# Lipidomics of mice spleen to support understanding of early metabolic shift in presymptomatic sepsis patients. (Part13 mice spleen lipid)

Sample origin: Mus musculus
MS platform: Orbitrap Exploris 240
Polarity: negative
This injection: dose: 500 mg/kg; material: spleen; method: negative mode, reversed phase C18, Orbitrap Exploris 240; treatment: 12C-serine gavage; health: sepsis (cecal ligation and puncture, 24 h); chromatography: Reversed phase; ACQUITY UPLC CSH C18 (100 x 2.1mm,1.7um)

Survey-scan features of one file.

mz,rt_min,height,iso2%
903.152,8.20,2.1e6,65
854.591,8.22,1.4e6,17
714.508,8.23,5.2e6,12
567.088,8.26,2.0e6,35
810.565,8.26,1.3e6,16
521.083,8.27,1.2e6,31
667.141,8.29,3.0e6,49
746.512,8.32,1.8e7,13
814.500,8.33,1.3e6,-
740.523,8.50,3.3e6,12
812.543,8.50,1.3e6,14
772.528,8.53,3.9e6,15
812.581,8.69,2.9e6,15
838.596,8.88,4.8e6,15
1085.128,8.97,2.1e6,106
722.512,9.01,3.2e7,11
790.500,9.01,2.3e6,-
854.591,9.01,1.6e6,14
852.470,9.01,1.3e6,15
775.596,9.05,2.4e6,13
788.580,9.06,1.2e6,13
817.157,9.09,4.2e6,66
727.107,9.09,1.7e6,53
878.591,9.11,1.5e6,-
778.560,9.17,4.1e7,13
748.528,9.17,1.0e7,13
908.517,9.17,1.6e6,14
846.547,9.18,2.6e6,14
206.973,9.20,5.1e6,-
838.559,9.26,1.8e6,16
698.513,9.46,1.3e6,12
804.575,9.48,2.2e7,13
872.562,9.48,1.9e6,-
980.135,9.53,3.2e6,91
990.165,9.53,3.0e6,62
1006.124,9.53,1.7e6,78
249.978,9.53,1.7e6,-
235.926,9.53,1.2e6,-
970.108,9.54,1.3e6,-
817.157,9.55,3.3e6,67
961.211,9.55,2.7e6,70
727.107,9.55,1.4e6,53
907.207,9.55,1.2e6,83
972.106,9.57,1.5e6,54
750.543,9.63,1.1e6,13
766.539,9.70,1.9e6,13
582.510,9.72,6.4e6,9
650.497,9.72,2.9e6,9
572.481,9.72,2.3e6,34
599.500,9.72,1.5e6,10
788.544,9.73,2.2e6,-
790.539,9.77,1.0e7,15
854.591,9.78,1.0e7,16
830.591,9.84,4.0e6,15
803.105,9.84,3.3e6,64
830.591,10.19,8.6e6,15
965.195,10.19,2.7e6,86
893.155,10.19,1.4e6,75
875.145,10.19,1.1e6,67
716.523,10.21,2.4e6,-
1025.161,10.30,2.1e6,95
1107.110,10.46,3.3e6,48
1114.140,10.47,5.0e6,-
1104.112,10.48,3.0e6,-
1106.110,10.49,4.4e6,-
1117.139,10.49,4.1e6,-
743.139,10.50,5.6e6,54
1095.216,10.51,6.8e6,90
1119.137,10.51,1.5e6,-
1025.252,10.52,4.6e7,92
239.060,10.52,9.2e6,-
223.028,10.52,7.3e6,-
1017.222,10.52,5.3e6,45
1043.242,10.52,2.6e6,-
314.078,10.52,2.4e6,-
1093.240,10.52,1.8e6,-
315.075,10.52,1.4e6,-
240.059,10.52,1.2e6,-
766.539,10.53,3.4e7,13
1015.224,10.53,4.3e6,-
387.097,10.53,3.2e6,19
1020.221,10.53,1.2e6,-
297.047,10.53,1.2e6,-
834.526,10.54,2.6e6,20
202.079,10.54,2.2e6,-
896.496,10.54,1.6e6,18
1051.249,10.54,1.2e6,-
313.078,10.55,1.0e7,-
1116.139,10.55,5.7e6,-
1115.141,10.55,4.8e6,-
1124.169,10.55,4.2e6,86
1118.137,10.55,3.0e6,-
1042.242,10.55,2.9e6,-
1120.136,10.55,1.1e6,-
1045.241,10.58,1.6e6,-
742.539,10.61,1.5e6,-
792.553,10.66,3.0e6,14
764.581,10.92,2.0e6,12
742.539,10.97,5.4e6,12
206.973,10.99,3.2e6,-
750.544,11.06,5.4e6,13
774.544,11.09,3.3e6,-
790.596,11.16,2.9e6,14
988.046,11.44,1.2e6,52
700.528,11.75,1.2e6,-
768.554,11.86,1.4e6,13
750.544,12.00,8.0e6,-
776.559,12.12,1.2e6,-
806.591,12.21,1.7e6,13
855.659,12.58,3.6e6,15
1046.124,12.58,2.2e6,57
832.607,12.58,1.6e6,-
1044.126,12.58,1.6e6,-
1054.155,12.58,1.4e6,101
1035.230,12.59,2.3e6,76
249.978,12.71,1.8e6,-
235.926,12.71,1.4e6,-
1079.187,12.80,1.4e6,102
1102.087,12.81,1.1e6,47
1011.200,12.82,1.8e6,94
794.570,12.86,3.5e6,14
1102.087,13.06,1.4e6,51
1100.089,13.06,1.2e6,-
1028.190,13.07,1.2e6,89
965.195,13.08,3.7e6,86
875.144,13.08,1.7e6,67
1079.187,13.08,1.5e6,98
593.122,13.16,1.2e6,42
1180.126,13.17,3.6e6,72
1172.234,13.18,3.0e6,29
203.087,13.18,2.1e6,-
1089.242,13.19,7.6e6,-
1169.237,13.19,4.9e6,91
1116.269,13.19,3.0e6,-
225.025,13.19,2.6e6,-
297.047,13.19,2.1e6,-
1125.267,13.19,1.3e6,-
1099.271,13.20,9.3e7,103
239.060,13.20,3.0e7,-
223.028,13.20,2.4e7,-
313.078,13.20,1.1e7,16
1091.241,13.20,9.7e6,50
202.079,13.20,6.2e6,-
387.097,13.20,4.5e6,20
1117.271,13.20,3.9e6,71
240.058,13.20,3.3e6,-
224.027,13.20,3.2e6,-
241.057,13.20,2.9e6,-
1167.257,13.20,2.1e6,-
965.195,13.21,2.5e7,85
875.145,13.21,8.5e6,71
1071.167,13.21,4.5e6,90
1115.210,13.21,2.9e6,59
1029.157,13.21,2.6e6,22
803.105,13.21,1.6e6,63
812.542,13.21,1.3e6,-
744.554,13.22,1.0e7,12
893.155,13.22,1.4e6,-
894.156,13.22,1.4e6,46
1001.171,13.22,1.3e6,-
1188.159,13.23,2.9e6,-
1179.124,13.23,2.6e6,-
1178.121,13.23,2.2e6,-
1198.189,13.23,2.2e6,94
1011.200,13.28,3.0e6,89
778.575,13.28,1.7e6,15
965.195,13.31,1.2e7,-
967.194,13.31,1.1e7,-
1080.188,13.31,1.8e6,-
970.192,13.31,1.5e6,-
1003.170,13.31,1.5e6,48
1002.172,13.31,1.2e6,-
852.656,13.32,3.3e6,15
206.973,13.36,1.4e6,-
1088.158,13.39,1.3e6,92
1025.161,13.41,2.1e7,93
1063.137,13.41,1.3e6,64
778.575,13.42,6.9e6,15
1139.154,13.42,2.7e6,98
1062.138,13.42,1.1e6,-
802.575,13.43,1.1e6,-
951.233,13.44,4.2e6,78
1011.200,13.46,7.8e6,85
1079.187,13.49,5.3e6,94
1003.170,13.49,4.6e6,49
965.195,13.50,2.7e7,-
967.194,13.50,2.4e7,32
875.145,13.50,1.0e7,76
1001.171,13.50,3.8e6,-
1102.087,13.50,3.3e6,46
1028.185,13.50,2.9e6,99
1100.089,13.50,2.8e6,-
1092.058,13.50,1.5e6,64
803.105,13.50,1.5e6,-
971.190,13.50,1.3e6,14
1090.059,13.50,1.1e6,-
894.156,13.50,1.1e6,49
1110.117,13.51,1.8e6,84
500.784,13.51,1.4e6,-
1019.220,13.54,5.4e6,77
